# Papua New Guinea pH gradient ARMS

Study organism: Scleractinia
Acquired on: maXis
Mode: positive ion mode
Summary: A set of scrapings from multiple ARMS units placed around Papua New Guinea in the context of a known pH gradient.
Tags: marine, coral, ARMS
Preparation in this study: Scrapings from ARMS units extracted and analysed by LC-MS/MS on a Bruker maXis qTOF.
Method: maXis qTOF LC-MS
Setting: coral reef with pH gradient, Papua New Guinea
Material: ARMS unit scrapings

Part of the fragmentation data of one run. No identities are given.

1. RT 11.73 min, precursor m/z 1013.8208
158.9633 184
213.9381 265
226.9482 999
242.9258 179
265.9570 220
270.9792 224
294.9394 257
362.9281 347
363.9325 359
414.1760 220
419.2542 220
430.9088 387
498.8930 269
538.9015 208
540.9084 179
566.8987 469
570.8989 188
574.5090 192
605.8871 245
605.9383 204
608.8890 436
609.8932 236
711.2698 224
744.8523 212
809.9073 339
900.1866 204
915.7841 241
992.6122 208

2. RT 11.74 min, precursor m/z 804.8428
121.0636 126
158.9639 146
205.1122 91
226.9504 999
242.9353 144
270.9762 110
294.9373 130
362.9214 171
364.9324 89
393.2920 110
430.9159 236
457.3229 110
469.9239 104
498.9017 132
535.0281 89
566.8871 227
572.8982 136
592.5029 99
599.8354 102
600.2742 89
608.8994 106
634.8871 91
641.2403 89
663.5139 126
669.1340 95
669.1910 91
704.8678 102
771.8598 136

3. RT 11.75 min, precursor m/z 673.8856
90.9770 192
130.9902 155
158.9630 275
164.0840 186
197.9616 137
200.9515 759
216.9294 135
226.9521 730
228.9632 146
242.9259 157
265.9594 999
265.9905 137
294.9507 166
301.1987 157
333.9497 175
336.9299 243
362.9318 252
378.9096 132
393.2920 152
404.9093 149
404.9394 192
430.9026 166
440.9546 177
445.3200 157
510.9129 149
591.3747 137
635.4278 149
643.4546 198

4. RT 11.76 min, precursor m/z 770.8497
90.9769 70
158.9614 184
226.9501 999
227.9559 54
228.9533 35
242.9380 38
249.1564 31
294.9383 198
295.9698 33
334.2803 44
362.9261 558
362.9907 37
363.9307 70
430.9136 383
431.9142 54
432.9202 35
498.9143 75
566.8948 43
634.8751 71

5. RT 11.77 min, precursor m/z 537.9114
129.9867 982
130.9969 113
137.8889 120
158.9642 350
172.9573 137
197.9754 673
197.9937 199
200.9511 889
218.9240 120
226.9494 999
227.9462 155
254.2016 124
265.9577 827
265.9866 158
267.9702 110
268.9390 165
278.2112 148
285.1250 172
289.1786 141
300.9240 161
311.3141 199
329.1839 172
397.3077 110
451.1719 182
470.3692 172
495.2935 124
520.5933 357
536.3494 189

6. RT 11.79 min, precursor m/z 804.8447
216.9229 117
226.9512 999
227.9548 277
228.9565 108
255.9875 135
265.9796 126
294.9327 205
301.2066 142
309.9875 124
362.9213 390
422.8714 140
430.9096 420
431.9105 160
437.1834 106
498.9163 140
499.9185 171
515.9077 115
555.0601 135
558.8597 120
566.8900 153
568.8783 110
600.8575 113
634.8826 131
635.8522 133
702.8704 158
703.8726 122
770.8514 183
801.6068 115

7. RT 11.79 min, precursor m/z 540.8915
129.9841 387
135.0038 182
158.9651 280
197.9731 201
200.9501 999
200.9856 161
201.9500 117
226.9487 343
227.9578 68
230.9301 144
265.9606 112
266.9802 87
267.9632 144
269.8462 57
271.0736 109
277.1428 144
282.3120 84
310.1733 131
336.9302 109
339.1623 120
366.9104 44
507.7852 133
538.5855 142
539.2791 144
539.3345 106

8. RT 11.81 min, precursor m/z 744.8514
158.9619 297
217.1021 177
226.9507 287
242.9194 232
270.9882 158
294.9401 313
311.9254 164
336.9247 528
352.8894 193
362.9155 242
404.9128 506
430.9155 654
431.9155 168
447.9060 174
461.8790 164
469.9228 454
470.9376 245
472.1017 161
472.8998 999
490.8567 177
515.9087 180
537.9301 197
540.8834 396
566.8970 180
676.4581 174
719.8212 171
741.5952 161
741.6688 171

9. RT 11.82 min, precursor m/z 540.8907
129.9892 150
135.0023 123
158.9640 374
166.0654 115
197.9698 254
200.9505 999
201.1974 64
201.9575 158
226.9512 179
243.9323 152
251.1931 136
265.9684 112
267.9669 67
282.2791 182
283.2864 147
299.1831 147
302.2166 152
310.9139 134
336.9279 123
407.1583 120
442.3049 155
475.2549 131
499.4479 104
538.5850 136

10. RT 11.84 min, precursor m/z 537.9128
129.9891 594
130.9882 135
132.0060 122
158.9657 409
197.9736 158
198.9518 132
200.9514 999
200.9837 178
205.1155 228
226.9480 346
227.9524 162
239.9609 204
242.9296 195
243.9389 191
265.9610 448
267.1151 135
267.9810 125
277.1377 162
282.2767 139
299.3068 211
301.2259 191
302.0482 152
381.7865 211
389.9807 135
468.8011 181
477.3719 129
535.3516 135
535.4575 132

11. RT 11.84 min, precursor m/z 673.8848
106.9486 188
158.9635 330
197.9649 139
200.9520 992
201.0881 165
226.9510 999
265.9607 557
266.9705 297
268.9266 135
268.9610 171
294.9377 178
336.9270 402
362.9229 637
362.9485 208
369.8919 158
378.9066 155
385.8884 188
400.4253 142
401.9342 181
403.9415 185
431.9258 168
434.9043 228
447.9070 152
447.9413 181
465.2057 139
475.3651 158
524.8586 145
671.5861 188

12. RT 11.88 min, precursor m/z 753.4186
158.9661 329
216.9203 219
226.9496 521
227.9551 274
243.9409 183
265.1562 216
265.9628 177
280.9864 161
311.9463 189
347.9679 198
362.9297 210
373.9434 183
394.3024 165
430.9055 372
462.8844 174
465.2081 177
498.8873 213
530.8463 158
654.3224 161
684.3900 155
685.4378 999
686.4417 490
687.4756 253
703.4565 155
709.3879 195
711.3729 271
712.3747 308
749.5558 168
